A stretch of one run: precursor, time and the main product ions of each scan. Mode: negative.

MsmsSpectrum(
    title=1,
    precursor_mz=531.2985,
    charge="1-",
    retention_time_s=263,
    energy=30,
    masses=np.array([59.0342,531.2974]),
    heights=np.array([4,100])
)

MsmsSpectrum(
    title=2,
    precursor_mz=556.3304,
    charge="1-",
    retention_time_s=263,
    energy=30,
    masses=np.array([61.8156,556.3297]),
    heights=np.array([4,100])
)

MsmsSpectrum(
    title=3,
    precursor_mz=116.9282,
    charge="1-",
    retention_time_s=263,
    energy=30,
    masses=np.array([73.0294,99.9256,116.9283]),
    heights=np.array([3,1,100])
)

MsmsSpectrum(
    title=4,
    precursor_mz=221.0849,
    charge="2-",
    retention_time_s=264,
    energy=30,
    masses=np.array([96.9599,221.0847,345.2094,346.2126]),
    heights=np.array([35,100,24,5])
)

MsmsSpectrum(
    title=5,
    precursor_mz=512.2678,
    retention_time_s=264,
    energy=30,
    masses=np.array([56.9197,80.9651,386.1837,466.3255,476.3022,512.2672]),
    heights=np.array([4,1,1,1,1,100])
)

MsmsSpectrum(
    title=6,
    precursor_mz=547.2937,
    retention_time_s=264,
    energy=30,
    masses=np.array([113.0246,173.1041,505.3636,547.2911]),
    heights=np.array([1,2,3,100])
)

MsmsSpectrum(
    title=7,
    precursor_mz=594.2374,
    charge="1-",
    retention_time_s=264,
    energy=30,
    masses=np.array([66.0277,100.9334,116.9283,186.9336,474.2303,484.2141,496.2095,512.2701,514.2883,515.2934,528.2068,532.2364,540.2065,548.2274,558.2151,559.2162,576.2266,594.2371]),
    heights=np.array([2,7,27,2,2,1,3,1,100,7,1,2,1,2,17,2,1,59])
)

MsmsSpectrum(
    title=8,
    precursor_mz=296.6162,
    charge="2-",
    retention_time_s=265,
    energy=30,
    masses=np.array([96.9600,296.6161,496.2726,497.2771]),
    heights=np.array([3,100,3,1])
)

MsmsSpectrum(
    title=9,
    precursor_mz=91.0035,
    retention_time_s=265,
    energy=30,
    masses=np.array([44.9981]),
    heights=np.array([100])
)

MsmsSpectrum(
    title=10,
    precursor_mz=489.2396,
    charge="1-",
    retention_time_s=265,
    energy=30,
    masses=np.array([96.9600,489.2362]),
    heights=np.array([1,100])
)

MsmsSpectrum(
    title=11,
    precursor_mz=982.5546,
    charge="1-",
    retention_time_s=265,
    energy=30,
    masses=np.array([485.2210,487.2346,488.2379]),
    heights=np.array([1,100,5])
)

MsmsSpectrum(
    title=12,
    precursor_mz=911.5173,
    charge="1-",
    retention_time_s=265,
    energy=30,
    masses=np.array([487.2347,488.2383,489.2367]),
    heights=np.array([100,7,1])
)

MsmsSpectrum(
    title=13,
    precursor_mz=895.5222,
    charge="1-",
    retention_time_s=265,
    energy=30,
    masses=np.array([487.2342,488.2379]),
    heights=np.array([100,4])
)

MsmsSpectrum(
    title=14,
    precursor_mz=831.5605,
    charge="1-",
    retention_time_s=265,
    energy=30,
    masses=np.array([407.2783,408.2822,423.2738]),
    heights=np.array([100,4,8])
)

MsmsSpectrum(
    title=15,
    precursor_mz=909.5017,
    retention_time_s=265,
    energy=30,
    masses=np.array([485.2199,486.2234,487.2350,488.2390,501.2838]),
    heights=np.array([44,3,100,6,1])
)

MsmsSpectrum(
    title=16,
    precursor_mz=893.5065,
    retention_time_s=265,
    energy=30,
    masses=np.array([484.2740,485.2197,486.2234,487.2356,488.2393]),
    heights=np.array([1,100,4,31,2])
)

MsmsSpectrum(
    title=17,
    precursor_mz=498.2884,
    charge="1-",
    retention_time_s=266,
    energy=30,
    masses=np.array([498.0942,498.2872,498.4409,498.4793]),
    heights=np.array([1,100,1,1])
)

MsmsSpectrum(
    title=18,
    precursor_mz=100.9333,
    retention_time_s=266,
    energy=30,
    masses=np.array([59.0138,73.0294,100.9334]),
    heights=np.array([1,1,100])
)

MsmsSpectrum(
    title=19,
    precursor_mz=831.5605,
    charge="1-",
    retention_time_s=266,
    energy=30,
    masses=np.array([407.2789,408.2820,409.2849,423.2739,424.2774,425.2806]),
    heights=np.array([81,100,33,6,7,2])
)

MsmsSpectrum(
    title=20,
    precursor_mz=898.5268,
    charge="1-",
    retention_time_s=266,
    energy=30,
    masses=np.array([487.2360,488.2390,489.2353,490.2378,491.2385]),
    heights=np.array([36,65,100,38,1])
)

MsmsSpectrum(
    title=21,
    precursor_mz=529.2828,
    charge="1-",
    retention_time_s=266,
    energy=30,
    masses=np.array([529.0725,529.1135,529.2819,529.4933]),
    heights=np.array([1,1,100,1])
)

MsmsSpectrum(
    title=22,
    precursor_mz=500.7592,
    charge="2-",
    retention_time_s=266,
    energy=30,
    masses=np.array([288.6189,296.1120,296.6162,297.1182,297.6165]),
    heights=np.array([4,1,100,26,2])
)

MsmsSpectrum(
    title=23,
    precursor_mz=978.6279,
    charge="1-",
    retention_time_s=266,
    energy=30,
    masses=np.array([180.0663,407.2797,487.2357,488.2392,489.2370,490.2389,553.3371,554.3401,569.3333,570.3417,571.3464]),
    heights=np.array([2,1,11,12,11,6,7,5,4,100,6])
)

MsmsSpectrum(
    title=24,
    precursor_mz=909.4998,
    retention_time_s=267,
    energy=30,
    masses=np.array([297.1179,407.2786,485.2200,486.2224,487.2353,488.2390,500.2864,501.2998]),
    heights=np.array([1,1,38,3,100,6,1,1])
)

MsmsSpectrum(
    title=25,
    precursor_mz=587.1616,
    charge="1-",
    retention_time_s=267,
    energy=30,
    masses=np.array([80.9646,96.9599,100.9333,116.9283,180.8899,181.8900,196.8852,407.2765,471.1834,485.2198,489.1931,507.2043,508.2054,541.1509,551.1406,552.1440,569.1483,587.1631]),
    heights=np.array([1,3,2,12,100,3,2,2,8,9,16,27,2,3,7,1,4,47])
)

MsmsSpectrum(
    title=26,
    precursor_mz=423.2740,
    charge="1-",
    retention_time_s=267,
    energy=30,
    masses=np.array([405.2635,423.2729]),
    heights=np.array([12,100])
)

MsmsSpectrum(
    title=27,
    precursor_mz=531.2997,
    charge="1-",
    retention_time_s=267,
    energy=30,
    masses=np.array([59.0341,531.2949]),
    heights=np.array([4,100])
)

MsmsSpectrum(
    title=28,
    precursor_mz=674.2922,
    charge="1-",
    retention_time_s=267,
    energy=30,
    masses=np.array([80.9650,120.0814,124.0764,164.0709,243.1495,244.1538,245.1655,246.1686,247.1803,253.1707,254.1756,255.1494,257.1655,258.1682,259.1809,260.1844,289.1549,290.1582,291.1707,292.1740,378.2539,379.2572,422.2433,423.2473,424.2523,467.2376,468.2470,503.3380,504.3404,546.3154,547.3273,548.3305,549.3345,591.3174,592.3202,593.3253]),
    heights=np.array([3,4,4,3,6,3,9,3,3,2,2,2,7,4,9,4,8,4,18,9,14,15,11,17,3,2,2,5,11,1,36,100,5,6,22,1])
)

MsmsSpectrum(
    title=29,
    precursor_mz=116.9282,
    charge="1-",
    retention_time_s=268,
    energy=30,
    masses=np.array([73.0294,99.9257,116.9283]),
    heights=np.array([2,2,100])
)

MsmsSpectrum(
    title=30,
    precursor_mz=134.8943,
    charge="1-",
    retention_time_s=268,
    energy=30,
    masses=np.array([134.8672,134.8943,134.9215,135.0311]),
    heights=np.array([4,100,1,1])
)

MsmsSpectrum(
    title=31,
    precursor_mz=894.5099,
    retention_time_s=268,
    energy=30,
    masses=np.array([485.2207,486.2237,487.2347,488.2383]),
    heights=np.array([4,3,100,8])
)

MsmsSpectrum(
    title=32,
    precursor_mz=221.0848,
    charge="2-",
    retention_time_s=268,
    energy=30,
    masses=np.array([79.9573,96.9599,221.0847,345.2094,346.2127]),
    heights=np.array([1,37,100,25,5])
)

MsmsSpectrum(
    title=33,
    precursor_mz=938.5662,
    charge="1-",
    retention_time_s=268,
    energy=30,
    masses=np.array([487.2352,488.2388,514.2834,529.2828,530.2861,531.2974]),
    heights=np.array([100,5,2,3,2,1])
)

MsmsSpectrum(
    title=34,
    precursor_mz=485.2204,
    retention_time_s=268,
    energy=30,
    masses=np.array([53.9143,96.9600,485.2188]),
    heights=np.array([4,3,100])
)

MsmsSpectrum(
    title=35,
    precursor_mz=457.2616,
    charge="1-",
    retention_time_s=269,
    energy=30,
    masses=np.array([50.8078,457.2614]),
    heights=np.array([4,100])
)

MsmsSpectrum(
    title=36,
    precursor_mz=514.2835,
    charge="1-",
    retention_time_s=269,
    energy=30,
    masses=np.array([57.1436,514.2825]),
    heights=np.array([4,100])
)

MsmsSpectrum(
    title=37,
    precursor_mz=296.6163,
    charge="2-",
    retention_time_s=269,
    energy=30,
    masses=np.array([96.9599,253.1233,296.6161,496.2727,497.2786]),
    heights=np.array([3,1,100,3,1])
)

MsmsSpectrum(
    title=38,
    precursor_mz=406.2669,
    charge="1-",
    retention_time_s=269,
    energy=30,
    masses=np.array([362.2763,406.2661]),
    heights=np.array([1,100])
)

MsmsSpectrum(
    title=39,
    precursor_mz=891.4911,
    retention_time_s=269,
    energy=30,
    masses=np.array([485.2187,487.2351,488.2388]),
    heights=np.array([6,100,5])
)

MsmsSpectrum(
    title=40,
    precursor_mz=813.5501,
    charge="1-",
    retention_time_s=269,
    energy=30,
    masses=np.array([385.2381,386.2404,405.2632,406.2668,407.2781,408.2822,515.2669]),
    heights=np.array([1,1,100,22,86,6,1])
)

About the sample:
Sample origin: Mus musculus
MS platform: Thermo Orbitrap Exploris 120
Sample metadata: strain: C57BL/6J; material: ileal contents; treatment: saline control (gavage); time: 8 weeks; dose: 0 mg/kg; extract: 80% methanol-water
Study: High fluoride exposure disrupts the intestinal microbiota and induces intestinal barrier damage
